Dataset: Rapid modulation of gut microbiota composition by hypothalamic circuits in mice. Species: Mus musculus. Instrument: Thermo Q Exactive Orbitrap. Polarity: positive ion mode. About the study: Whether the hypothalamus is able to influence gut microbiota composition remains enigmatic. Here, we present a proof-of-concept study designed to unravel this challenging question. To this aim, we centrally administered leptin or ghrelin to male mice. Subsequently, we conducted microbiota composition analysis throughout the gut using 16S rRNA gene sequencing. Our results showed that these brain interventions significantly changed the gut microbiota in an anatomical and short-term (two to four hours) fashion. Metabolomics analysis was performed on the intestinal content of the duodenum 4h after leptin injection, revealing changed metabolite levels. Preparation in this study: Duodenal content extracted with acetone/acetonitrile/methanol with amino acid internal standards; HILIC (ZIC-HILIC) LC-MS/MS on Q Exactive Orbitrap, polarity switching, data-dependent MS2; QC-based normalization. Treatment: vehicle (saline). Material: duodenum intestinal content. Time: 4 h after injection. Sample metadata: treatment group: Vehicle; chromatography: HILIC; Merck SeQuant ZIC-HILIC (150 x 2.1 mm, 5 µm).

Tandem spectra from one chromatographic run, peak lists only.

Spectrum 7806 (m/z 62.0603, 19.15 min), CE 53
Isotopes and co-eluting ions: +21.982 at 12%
62.0604/100.0
53.5654/6.8

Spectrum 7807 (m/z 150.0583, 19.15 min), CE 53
133.0320/54.0
104.0530/58.4
94.0479/16.3
92.0015/25.8
89.9560/16.7
82.8934/16.5
66.8933/14.3
61.0109/100.0
56.0499/87.2

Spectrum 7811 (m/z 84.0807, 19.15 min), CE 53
84.0808/100.0
56.0498/26.4

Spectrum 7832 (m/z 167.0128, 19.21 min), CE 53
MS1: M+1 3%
126.8536/23.4
121.0849/100.0
121.0474/20.7
104.0577/45.4
80.0499/27.1

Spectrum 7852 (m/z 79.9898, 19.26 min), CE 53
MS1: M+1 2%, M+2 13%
65.2383/95.6
63.7153/100.0
62.9045/85.1
60.1351/77.9

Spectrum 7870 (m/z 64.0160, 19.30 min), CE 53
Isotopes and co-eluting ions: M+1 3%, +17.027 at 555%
64.0184/100.0
55.2710/44.2

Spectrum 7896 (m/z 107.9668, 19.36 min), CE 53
96.8747/23.6
92.0019/29.1
72.0804/24.3
71.0611/20.0
62.9998/100.0

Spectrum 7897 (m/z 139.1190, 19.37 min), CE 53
99.9493/14.3
93.0448/14.1
92.1103/100.0
92.0029/36.4
83.9715/15.9
74.0870/13.2
59.0610/13.5

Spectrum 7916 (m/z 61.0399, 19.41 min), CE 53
61.0399/100.0
56.8442/6.9
53.2773/5.9

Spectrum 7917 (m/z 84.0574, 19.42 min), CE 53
84.0558/26.2
60.9188/17.9
56.0498/100.0

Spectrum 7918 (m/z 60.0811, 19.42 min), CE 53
60.0811/100.0
60.0560/1.3
60.0447/4.4

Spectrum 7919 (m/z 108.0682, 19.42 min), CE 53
92.0039/59.5
69.8780/22.8
62.9998/100.0

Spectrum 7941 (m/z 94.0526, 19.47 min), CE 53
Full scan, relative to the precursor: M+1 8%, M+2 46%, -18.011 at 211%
65.0675/64.6
53.9519/56.3
52.0185/100.0

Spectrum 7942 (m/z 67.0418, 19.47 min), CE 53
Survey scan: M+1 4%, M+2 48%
61.9295/89.3
57.7669/100.0

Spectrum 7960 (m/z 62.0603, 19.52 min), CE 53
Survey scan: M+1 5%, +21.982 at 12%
62.0603/100.0
57.8986/6.6
54.1623/5.9

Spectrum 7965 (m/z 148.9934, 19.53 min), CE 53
142.8208/70.5
134.9515/71.2
92.0020/100.0

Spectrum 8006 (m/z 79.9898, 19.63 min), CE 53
66.2977/92.6
65.8768/98.0
62.2684/100.0
60.1288/87.1
57.3768/88.8
56.5383/88.0

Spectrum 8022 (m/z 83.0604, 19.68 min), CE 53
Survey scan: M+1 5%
83.0605/100.0
56.5317/13.2

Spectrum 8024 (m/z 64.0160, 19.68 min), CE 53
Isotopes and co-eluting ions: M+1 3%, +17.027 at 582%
64.0184/100.0
59.6496/27.7
59.4843/30.6
56.6409/27.7
52.7754/29.4

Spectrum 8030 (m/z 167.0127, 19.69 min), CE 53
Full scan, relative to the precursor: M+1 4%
158.8003/30.4
137.1257/28.1
121.0848/100.0
104.0580/44.1
84.9599/44.7
50.0413/26.0

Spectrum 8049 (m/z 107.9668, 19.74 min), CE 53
70.0903/24.5
62.9998/100.0

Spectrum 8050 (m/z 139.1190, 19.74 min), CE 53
111.0922/17.5
92.1102/100.0
92.0029/42.2

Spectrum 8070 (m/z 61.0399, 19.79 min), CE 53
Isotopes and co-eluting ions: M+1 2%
61.0400/100.0
56.9266/6.8
52.0990/7.5
51.9552/7.0

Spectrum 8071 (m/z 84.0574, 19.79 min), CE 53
84.0555/29.8
77.9859/21.9
56.0500/100.0

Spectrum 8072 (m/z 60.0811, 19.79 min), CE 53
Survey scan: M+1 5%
60.0811/100.0
60.0559/1.4
60.0447/4.3

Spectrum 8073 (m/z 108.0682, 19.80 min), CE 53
101.0296/24.7
91.9086/23.8
69.9114/20.6
62.9998/100.0

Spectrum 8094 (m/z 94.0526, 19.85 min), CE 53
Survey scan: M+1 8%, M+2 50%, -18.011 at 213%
79.0473/43.8
63.3160/39.6
52.0186/100.0

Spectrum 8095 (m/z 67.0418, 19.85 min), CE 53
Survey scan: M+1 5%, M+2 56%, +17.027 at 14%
63.3371/100.0
59.0356/89.3

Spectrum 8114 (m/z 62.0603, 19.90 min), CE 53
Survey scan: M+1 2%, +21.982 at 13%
62.0603/100.0
58.3721/7.7
50.5872/8.1

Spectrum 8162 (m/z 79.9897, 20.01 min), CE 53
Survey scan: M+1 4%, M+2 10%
78.1993/91.3
76.0782/84.5
75.1179/87.1
74.9209/67.3
71.5824/89.5
70.6775/81.5
68.2772/82.9
68.1907/80.1
67.0614/93.7
65.6435/75.8
65.3441/79.6
64.4198/86.4
63.4960/82.9
61.8292/75.3
61.1263/100.0
60.7029/86.1
59.9227/65.2
59.0905/72.2
59.0529/74.1
58.6658/82.4
57.6971/77.3
56.8899/58.4
56.0429/88.1
53.0547/62.6
51.0656/77.6

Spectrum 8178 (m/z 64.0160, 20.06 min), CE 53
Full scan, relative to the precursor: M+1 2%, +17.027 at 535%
64.0184/100.0
57.4212/53.7

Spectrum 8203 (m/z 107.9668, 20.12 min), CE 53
70.9390/19.5
62.9998/100.0

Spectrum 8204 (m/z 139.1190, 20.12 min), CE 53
121.0399/30.7
93.0449/22.4
92.1101/100.0
92.0032/45.9

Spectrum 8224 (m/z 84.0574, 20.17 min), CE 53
84.0557/41.1
58.0377/25.2
56.0499/100.0

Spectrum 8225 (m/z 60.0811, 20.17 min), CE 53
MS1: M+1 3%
60.0811/100.0
60.0560/1.7
60.0447/4.8

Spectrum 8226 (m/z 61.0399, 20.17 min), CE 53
61.0399/100.0
58.3729/7.0
58.1461/5.8
52.5323/6.8

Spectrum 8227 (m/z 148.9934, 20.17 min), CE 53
97.0749/97.4
90.8647/100.0
89.6322/93.5
88.7124/96.0
69.8047/85.8
67.1755/86.9
66.8206/94.8
54.2706/89.7
50.4178/85.3

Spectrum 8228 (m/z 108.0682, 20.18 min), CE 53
92.0030/48.9
72.0809/30.7
67.0421/27.4
62.9998/100.0

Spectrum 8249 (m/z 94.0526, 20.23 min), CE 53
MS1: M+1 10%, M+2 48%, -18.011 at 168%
91.7291/96.1
86.7007/92.5
79.2036/100.0
68.7857/83.3
66.1544/94.6
63.7908/81.4
56.8370/78.7

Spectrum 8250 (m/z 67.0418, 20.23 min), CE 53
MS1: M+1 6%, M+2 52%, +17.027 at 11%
53.0214/87.9
51.7395/100.0

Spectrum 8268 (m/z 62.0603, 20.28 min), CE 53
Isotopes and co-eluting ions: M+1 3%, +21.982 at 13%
62.0604/100.0
55.5432/8.0
50.9340/6.8

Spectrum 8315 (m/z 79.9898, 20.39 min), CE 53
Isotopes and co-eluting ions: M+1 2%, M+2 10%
77.2648/96.4
70.5113/100.0
66.0466/95.7
60.0391/91.0

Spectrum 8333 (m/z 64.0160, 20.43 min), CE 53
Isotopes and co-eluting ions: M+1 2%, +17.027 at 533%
64.0184/100.0
59.0127/57.3

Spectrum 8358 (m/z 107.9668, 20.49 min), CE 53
92.0020/59.0
84.9664/22.0
73.8859/23.8
62.9999/100.0

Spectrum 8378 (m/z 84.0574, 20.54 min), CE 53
61.0704/29.3
56.0499/100.0
55.0549/29.6

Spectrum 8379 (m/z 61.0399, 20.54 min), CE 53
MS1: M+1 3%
61.0846/78.1
61.0781/11.2
61.0400/100.0
61.0287/25.0

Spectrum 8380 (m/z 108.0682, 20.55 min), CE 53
62.9998/100.0
51.0756/25.3

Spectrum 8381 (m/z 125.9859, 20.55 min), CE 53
109.0763/87.3
92.0041/100.0
61.0078/56.1
56.0497/64.1

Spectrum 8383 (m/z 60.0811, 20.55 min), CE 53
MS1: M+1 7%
60.0811/100.0
60.0560/1.0
60.0447/4.7

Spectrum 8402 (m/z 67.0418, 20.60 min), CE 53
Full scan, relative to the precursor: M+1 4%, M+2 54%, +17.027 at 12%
53.2811/100.0

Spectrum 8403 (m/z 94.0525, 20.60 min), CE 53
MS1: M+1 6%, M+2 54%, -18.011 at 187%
59.6600/95.7
51.5933/100.0
50.9229/98.9
